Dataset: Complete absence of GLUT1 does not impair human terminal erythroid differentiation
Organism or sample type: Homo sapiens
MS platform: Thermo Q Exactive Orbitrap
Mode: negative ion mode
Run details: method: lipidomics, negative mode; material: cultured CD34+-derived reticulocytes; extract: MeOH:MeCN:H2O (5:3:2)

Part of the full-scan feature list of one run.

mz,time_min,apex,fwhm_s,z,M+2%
457.1905,1.91,2.6e4,2,-,-
239.1398,1.91,1.1e4,8,-,-
1158.1688,1.91,9.9e3,3,-,-
305.1760,1.91,7.2e4,2,-,-
564.1304,1.91,1.4e4,2,-,-
307.1579,1.91,1.2e4,2,-,-
817.1573,1.91,1.0e4,3,-,-
483.2180,1.92,2.9e4,4,-,-
449.2548,1.92,2.3e4,3,-,-
233.1908,1.92,1.8e4,4,-,-
256.1998,1.92,1.7e4,15,-,-
201.9054,1.92,1.4e4,5,-,-
429.3008,1.93,3.7e4,2,-,-
481.3172,1.93,3.5e4,2,-,-
287.2229,1.93,2.4e4,3,-,-
835.4285,1.93,1.7e4,2,-,-
141.0545,1.93,9.9e3,3,-,-
314.0777,1.94,8.0e4,3,-,-
315.0751,1.94,6.0e4,2,-,-
305.2120,1.94,4.7e4,4,-,-
299.0440,1.94,4.6e4,3,-,-
298.0462,1.94,4.3e4,3,-,-
281.2123,1.94,3.7e4,10,-,-
133.0395,1.94,1.2e4,5,-,-
323.1686,1.95,1.4e5,6,1,-
566.3123,1.95,9.9e4,3,-,-
319.2279,1.95,8.6e4,7,1,-
526.6729,1.95,6.1e4,4,2,-
437.2907,1.95,4.7e4,3,-,-
439.2126,1.95,4.7e4,3,-,-
754.4517,1.95,2.9e4,4,-,-
327.1639,1.95,2.2e4,3,-,-
126.0547,1.95,1.7e4,40,-,-
243.1239,1.95,1.3e4,8,-,-
157.0497,1.95,1.1e4,7,-,-
293.2124,1.96,1.4e5,3,1,-
394.1516,1.96,1.4e5,2,-,-
580.3283,1.96,7.2e4,3,-,-
164.3446,1.96,5.9e4,2,-,-
408.3120,1.96,4.8e4,3,-,-
614.3120,1.96,2.7e4,2,-,-
1117.2110,1.96,1.6e4,8,-,-
383.2802,1.96,1.4e4,5,-,-
198.0765,1.96,1.3e4,6,-,-
373.0450,1.96,1.2e4,3,-,-
536.1810,1.97,4.2e4,2,-,-
327.2542,1.97,3.7e4,7,-,-
235.9687,1.97,2.1e4,4,-,-
222.9518,1.97,1.5e4,14,-,-
251.1287,1.97,1.5e4,10,-,-
1115.2120,1.97,1.3e4,13,-,-
191.0819,1.97,1.0e4,3,-,-
451.2702,1.97,1.8e5,3,-,-
291.1603,1.97,1.3e5,3,-,-
913.4257,1.97,7.3e4,3,1,-
296.2311,1.97,6.9e4,3,-,-
352.2260,1.97,2.8e4,7,-,-
286.1659,1.97,2.4e4,59,-,-
367.1795,1.97,2.3e4,2,-,-
174.1126,1.97,1.7e4,30,-,-
168.0656,1.97,1.7e4,40,-,-
181.0862,1.97,1.2e4,10,-,-
594.3439,1.98,1.9e5,3,1,-
501.6651,1.98,2.8e4,3,-,-
387.1562,1.98,2.8e4,2,-,-
182.9205,1.98,2.3e4,52,-,-
485.2107,1.98,2.2e4,3,-,-
211.1698,2.00,1.9e5,5,1,-
492.2195,2.00,1.1e5,4,2,-
519.2961,2.00,1.1e5,4,1,-
257.2121,2.00,4.0e4,6,-,-
180.9226,2.00,3.5e4,61,-,-
531.2726,2.00,3.4e4,2,-,-
329.1608,2.00,1.4e4,2,-,-
238.9479,2.00,1.4e4,15,-,-
569.3443,2.00,1.4e5,3,1,-
413.2098,2.00,1.4e5,2,-,-
511.2489,2.00,1.1e5,2,-,-
701.3333,2.00,9.7e4,3,1,-
344.1292,2.00,9.1e4,3,-,-
477.2136,2.00,7.6e4,3,2,-
438.1777,2.00,7.1e4,2,-,-
321.2198,2.00,6.2e4,2,-,-
642.3437,2.00,5.7e4,4,1,-
491.2116,2.00,2.8e4,3,-,-
543.2156,2.00,2.4e4,4,-,-
941.4555,2.00,2.3e4,2,-,-
498.2197,2.00,2.2e4,3,-,-
526.2320,2.00,1.7e4,3,-,-
209.0927,2.00,1.7e4,21,-,-
288.1817,2.00,1.4e4,21,-,-
224.1403,2.00,1.4e4,19,-,-
893.1561,2.00,1.3e4,10,-,-
393.1718,2.01,1.9e5,3,1,-
396.1459,2.01,1.7e5,3,1,-
162.0608,2.01,1.3e5,3,-,-
183.0107,2.01,1.2e5,3,-,-
311.7415,2.01,9.1e4,3,-,-
411.0939,2.01,4.7e4,3,-,-
327.1454,2.01,4.2e4,2,-,-
409.1453,2.01,3.7e4,3,-,-
488.1286,2.01,3.6e4,2,-,-
211.9461,2.01,2.7e4,23,-,-
487.1306,2.01,2.5e4,2,-,-
160.9380,2.01,2.5e4,2,-,-
246.8948,2.01,2.3e4,23,-,-
520.2323,2.01,2.3e4,3,-,-
210.9493,2.01,2.3e4,37,-,-
883.4179,2.01,2.2e4,3,-,-
245.9030,2.01,2.1e4,17,-,-
505.2278,2.01,2.0e4,4,-,-
163.0603,2.01,1.8e4,46,-,-
199.9011,2.01,1.7e4,7,-,-
180.8587,2.01,1.6e4,32,-,-
210.1130,2.01,1.6e4,21,-,-
277.6623,2.01,1.6e4,5,-,-
136.0392,2.01,1.2e4,12,-,-
301.1809,2.02,1.9e5,3,-,-
658.3388,2.02,1.3e5,3,1,-
617.3574,2.02,7.4e4,2,-,-
223.1698,2.02,4.7e4,3,-,-
661.3840,2.02,4.6e4,2,-,-
513.2328,2.02,3.2e4,2,-,-
453.1810,2.02,2.8e4,2,-,-
131.0701,2.02,2.0e4,43,-,-
1175.1791,2.02,1.6e4,6,-,-
529.3050,2.03,2.2e5,2,1,-
573.3314,2.03,9.7e4,2,-,-
364.2260,2.03,8.0e4,7,-,-
510.2196,2.03,4.9e4,2,-,-
445.2960,2.03,2.7e4,2,-,-
317.2121,2.03,2.7e4,13,-,-
514.6730,2.03,2.7e4,6,-,-
256.1997,2.03,2.3e4,3,-,-
939.4404,2.03,2.2e4,3,-,-
458.2280,2.03,1.8e4,5,-,-
745.1385,2.03,1.4e4,22,-,-
319.1949,2.04,6.0e4,2,-,-
360.1453,2.04,5.3e4,2,-,-
509.3268,2.04,4.3e4,2,-,-
325.0785,2.04,3.6e4,4,-,-
512.2354,2.04,3.1e4,3,-,-
623.1648,2.04,3.0e4,3,-,-
953.4564,2.04,2.5e4,3,-,-
625.1618,2.04,2.1e4,2,-,-
481.2574,2.04,1.8e4,5,-,-
476.2248,2.04,1.7e4,2,-,-
154.0499,2.04,1.5e4,21,-,-
150.0008,2.04,1.5e4,7,-,-
347.2228,2.05,7.7e4,2,-,-
544.3050,2.05,4.9e4,5,1,-
489.3433,2.05,2.7e4,3,-,-
275.0829,2.05,2.0e4,3,-,-
373.0453,2.05,1.8e4,3,-,-
627.2960,2.05,1.7e4,2,-,-
345.2435,2.05,1.4e4,3,-,-
457.1906,2.06,6.1e4,2,1,-
407.2652,2.06,5.4e4,3,-,-
706.4115,2.06,3.1e4,4,-,-
408.1433,2.06,2.8e4,3,-,-
392.1478,2.06,2.8e4,2,-,-
385.1873,2.06,2.4e4,2,-,-
619.2891,2.06,1.2e5,5,1,-
327.1640,2.06,6.9e4,3,-,-
547.3069,2.06,3.9e4,2,-,-
299.2228,2.06,3.2e4,7,-,-
369.3122,2.06,2.8e4,2,-,-
257.1757,2.06,1.5e4,12,-,-
595.2890,2.07,2.9e4,2,-,-
198.1129,2.07,2.0e4,20,-,-
441.1956,2.07,1.4e4,2,-,-
337.1845,2.08,1.0e5,6,1,-
306.0767,2.08,7.0e4,3,-,-
495.3689,2.08,5.3e4,2,-,-
321.2436,2.08,3.7e4,7,-,-
352.1155,2.08,3.5e4,3,-,-
368.1116,2.08,2.8e4,3,-,-
929.5793,2.08,2.8e4,2,-,-
341.1796,2.08,2.4e4,3,-,-
237.1132,2.08,2.1e4,11,-,-
299.0061,2.08,1.9e4,38,-,-
323.1899,2.09,2.0e5,2,1,-
611.0371,2.09,6.8e4,2,-,-
585.3438,2.09,5.0e4,2,-,-
467.3379,2.09,2.7e4,2,-,-
601.3396,2.09,2.4e4,2,-,-
241.1079,2.09,1.5e4,34,-,-
203.9993,2.09,1.4e4,3,-,-
555.2729,2.10,1.6e5,4,1,-
333.1558,2.10,1.3e5,3,-,-
220.1464,2.10,1.1e5,3,-,-
392.1571,2.10,9.0e4,2,-,-
761.3911,2.10,9.0e4,3,1,-
235.1700,2.10,8.2e4,3,-,-
281.1734,2.10,7.9e4,3,-,-
274.1345,2.10,5.9e4,2,-,-
275.1654,2.10,4.2e4,15,-,-
375.1666,2.10,4.2e4,3,-,-
219.1386,2.10,4.0e4,2,-,-
571.3272,2.10,2.7e4,8,-,-
317.1610,2.10,2.0e4,4,-,-
174.9331,2.10,1.6e4,12,-,-
633.1752,2.10,1.3e4,4,-,-
157.0497,2.10,1.2e4,3,-,-
263.1653,2.11,1.4e5,4,1,-
333.2436,2.11,7.5e4,3,-,-
498.2626,2.11,5.5e4,4,-,-
526.3151,2.11,5.0e4,2,-,-
271.1707,2.11,3.6e4,2,-,-
206.0937,2.11,2.1e4,8,-,-
403.2856,2.11,1.5e4,2,-,-
251.1288,2.11,1.2e4,5,-,-
255.2188,2.11,1.0e4,4,-,-
594.3073,2.12,1.1e5,2,-,-
378.1566,2.12,9.9e4,2,-,-
283.2279,2.12,9.2e4,15,-,-
597.2820,2.12,7.5e4,2,-,-
694.3579,2.12,5.5e4,3,-,-
375.1817,2.12,5.4e4,3,-,-
561.2510,2.12,4.4e4,2,-,-
549.3222,2.12,3.7e4,2,-,-
602.3329,2.12,3.6e4,3,-,-
570.3217,2.12,3.4e4,4,-,-
185.5490,2.12,3.3e4,2,-,-
642.3075,2.12,3.2e4,3,-,-
589.3385,2.12,2.7e4,3,-,-
546.2835,2.12,2.6e4,5,-,-
211.9187,2.12,1.3e4,5,-,-
341.2695,2.12,3.8e4,3,-,-
312.0852,2.12,3.4e4,3,-,-
254.2206,2.12,2.1e4,3,-,-
906.5703,2.12,1.6e4,8,-,-
208.1086,2.12,1.4e4,7,-,-
367.2158,2.13,1.5e5,3,-,-
343.1701,2.13,6.8e4,2,-,-
146.8622,2.13,4.8e4,6,-,-
634.3230,2.13,2.3e4,4,-,-
197.8515,2.13,2.3e4,24,-,-
152.9102,2.13,2.2e4,22,-,-
383.2802,2.13,1.9e4,6,-,-
277.1966,2.13,1.8e4,6,-,-
135.8935,2.13,1.3e4,8,-,-
199.8497,2.13,1.3e4,4,-,-
410.1617,2.14,2.1e5,2,1,-
209.9484,2.14,1.8e5,30,-,-
147.7890,2.14,1.6e5,2,-,-
171.8844,2.14,1.4e5,17,-,-
183.0110,2.14,1.1e5,2,-,-
690.2146,2.14,9.0e4,19,1,-
219.8748,2.14,8.7e4,15,-,-
339.1391,2.14,6.9e4,3,-,-
173.8814,2.14,4.3e4,23,-,-
423.1616,2.14,4.2e4,2,-,-
424.2470,2.14,4.1e4,2,-,-
218.8758,2.14,3.9e4,15,-,-
622.3362,2.14,3.7e4,2,-,-
502.1444,2.14,3.7e4,2,1,-
904.5564,2.14,3.4e4,6,1,-
426.1354,2.14,3.2e4,2,-,-
467.1954,2.14,3.2e4,2,-,-
146.8733,2.14,3.0e4,2,-,-
416.3749,2.14,2.7e4,3,-,-
249.8918,2.14,2.4e4,4,-,-
195.8545,2.14,2.2e4,17,-,-
170.0813,2.14,2.1e4,60,-,-
284.2313,2.14,2.0e4,10,-,-
383.1426,2.14,1.8e4,2,-,-
357.1916,2.14,1.7e4,2,-,-
431.2203,2.14,1.6e4,5,-,-
242.0052,2.14,1.5e4,5,-,-
159.0653,2.14,1.5e4,28,-,-
908.5856,2.14,1.5e4,4,-,-
227.9895,2.14,1.5e4,8,-,-
153.0910,2.14,1.5e4,25,-,-
674.1836,2.15,9.5e4,41,1,-
247.8922,2.15,8.4e4,7,-,-
411.2423,2.15,8.3e4,3,-,-
425.1098,2.15,5.5e4,2,-,-
629.2757,2.15,5.0e4,2,-,-
575.3407,2.15,4.4e4,2,-,-
608.3232,2.15,4.0e4,3,-,-
632.1726,2.15,3.8e4,12,-,-
455.2681,2.15,3.7e4,2,-,-
197.9058,2.15,3.5e4,16,-,-
483.1734,2.15,3.0e4,2,-,-
679.2864,2.15,2.5e4,3,-,-
543.3186,2.15,2.1e4,4,-,-
380.2573,2.15,1.9e4,17,-,-
690.1790,2.15,1.5e4,11,-,-
174.9537,2.15,1.4e4,3,-,-
1176.1793,2.15,1.4e4,7,-,-
250.1447,2.15,1.6e5,3,1,-
455.3378,2.15,7.7e4,3,-,-
235.9783,2.15,6.8e4,5,-,-
349.2056,2.15,6.5e4,2,-,-
552.1987,2.15,6.5e4,2,-,-
388.1580,2.15,6.2e4,4,2,-
501.1464,2.15,2.5e4,2,-,-
433.2365,2.15,2.4e4,3,-,-
170.8323,2.15,1.9e4,27,-,-
261.1497,2.15,1.8e4,15,-,-
1159.1663,2.15,1.6e4,7,-,-
150.0549,2.15,1.5e4,6,-,-
257.1394,2.15,1.4e4,18,-,-
156.1019,2.15,1.4e4,27,-,-
214.1444,2.15,1.4e4,8,-,-
164.0706,2.15,1.3e4,4,-,-
238.9479,2.15,1.3e4,8,-,-
615.2964,2.16,2.0e5,5,1,-
305.2156,2.16,1.5e5,3,1,-
608.3572,2.16,1.2e5,2,1,-
339.1819,2.16,9.9e4,3,-,-
557.3500,2.16,7.7e4,2,-,-
274.1451,2.16,7.2e4,3,-,-
481.2017,2.16,5.2e4,2,-,-
620.3439,2.16,5.2e4,2,-,-
678.3493,2.16,4.6e4,2,-,-
552.2950,2.16,4.1e4,2,-,-
237.1130,2.16,2.7e4,7,-,-
145.0494,2.16,2.6e4,5,-,-
185.0923,2.16,2.1e4,5,-,-
1028.1595,2.16,1.6e4,5,-,-
288.1815,2.16,1.5e4,4,-,-
533.2886,2.17,1.9e5,5,1,-
571.2899,2.17,1.1e5,3,-,-
431.3164,2.17,1.0e5,2,-,-
249.1858,2.17,6.5e4,4,-,-
593.0265,2.17,3.3e4,2,-,-
809.3916,2.17,2.8e4,2,-,-
201.8584,2.17,1.8e4,35,-,-
215.1647,2.17,1.6e4,41,-,-
277.1686,2.17,1.3e4,5,-,-
185.9104,2.17,1.3e4,4,-,-
664.0655,2.18,3.1e4,4,-,-
654.3311,2.18,2.8e4,2,-,-
565.2808,2.18,2.6e4,2,-,-
289.0984,2.18,1.8e4,4,-,-
403.1958,2.18,1.6e4,3,-,-
566.3099,2.19,1.6e5,2,1,-
341.1794,2.19,6.7e4,3,-,-
390.2415,2.19,2.7e4,7,-,-
202.0288,2.19,2.3e4,5,-,-
495.1804,2.19,2.3e4,5,-,-
355.1952,2.19,1.5e4,2,-,-
460.2449,2.20,8.8e4,7,-,-
624.3157,2.20,5.3e4,2,-,-
463.2192,2.20,4.6e4,5,-,-
613.0324,2.20,3.6e4,3,-,-
441.2372,2.20,2.6e4,8,-,-
315.2539,2.20,2.0e4,2,-,-
257.1505,2.20,1.5e4,6,-,-
236.1401,2.20,1.4e4,4,-,-
239.1399,2.20,1.3e4,2,-,-
223.1699,2.20,1.3e4,3,-,-
303.2330,2.20,9.3e4,3,1,-
482.3486,2.20,8.2e4,2,-,-
265.1809,2.20,7.3e4,2,-,-
220.1463,2.20,6.4e4,3,-,-
669.4011,2.20,4.7e4,2,-,-
552.3307,2.20,4.3e4,5,-,-
745.1389,2.20,1.3e4,5,-,-
298.0467,2.20,1.3e4,4,-,-
177.9673,2.20,1.1e4,2,-,-
621.3047,2.22,1.9e5,3,1,-
450.2626,2.22,1.8e5,3,1,-
941.4571,2.22,7.2e4,3,1,-
422.1829,2.22,4.4e4,2,-,-
511.2504,2.22,3.4e4,2,-,-
470.2247,2.22,2.6e4,3,-,-
514.2249,2.22,1.6e4,2,-,-
260.1655,2.22,1.6e4,14,-,-
757.4906,2.22,1.4e4,2,-,-
172.1050,2.22,1.2e4,3,-,-
196.0973,2.22,1.2e4,4,-,-
597.3048,2.22,1.1e5,4,1,-
483.2729,2.22,6.2e4,3,-,-
713.3525,2.22,5.0e4,2,1,-
166.0394,2.22,4.5e4,4,-,-
515.6806,2.22,4.4e4,5,2,-
373.0453,2.22,4.2e4,4,-,-
150.0080,2.22,2.8e4,2,-,-
522.2830,2.23,5.1e4,4,-,-
683.3227,2.23,4.8e4,3,-,-
401.1639,2.23,4.5e4,2,-,-
575.3410,2.23,3.8e4,2,-,-
482.1703,2.23,3.0e4,2,-,-
323.2593,2.23,2.6e4,11,-,-
656.3477,2.23,2.5e4,2,-,-
436.3436,2.23,2.4e4,2,-,-
911.4464,2.23,2.1e4,2,-,-
275.2016,2.23,1.5e4,3,-,-
1158.1687,2.23,1.3e4,4,-,-
251.1287,2.23,1.3e4,6,-,-
173.0446,2.23,1.2e4,4,-,-
291.1966,2.24,8.7e4,3,-,-
507.2136,2.24,4.6e4,2,-,-
639.2636,2.24,4.3e4,3,-,-
309.2436,2.24,2.8e4,15,-,-
592.3263,2.24,2.7e4,3,-,-
449.3273,2.24,2.1e4,8,-,-
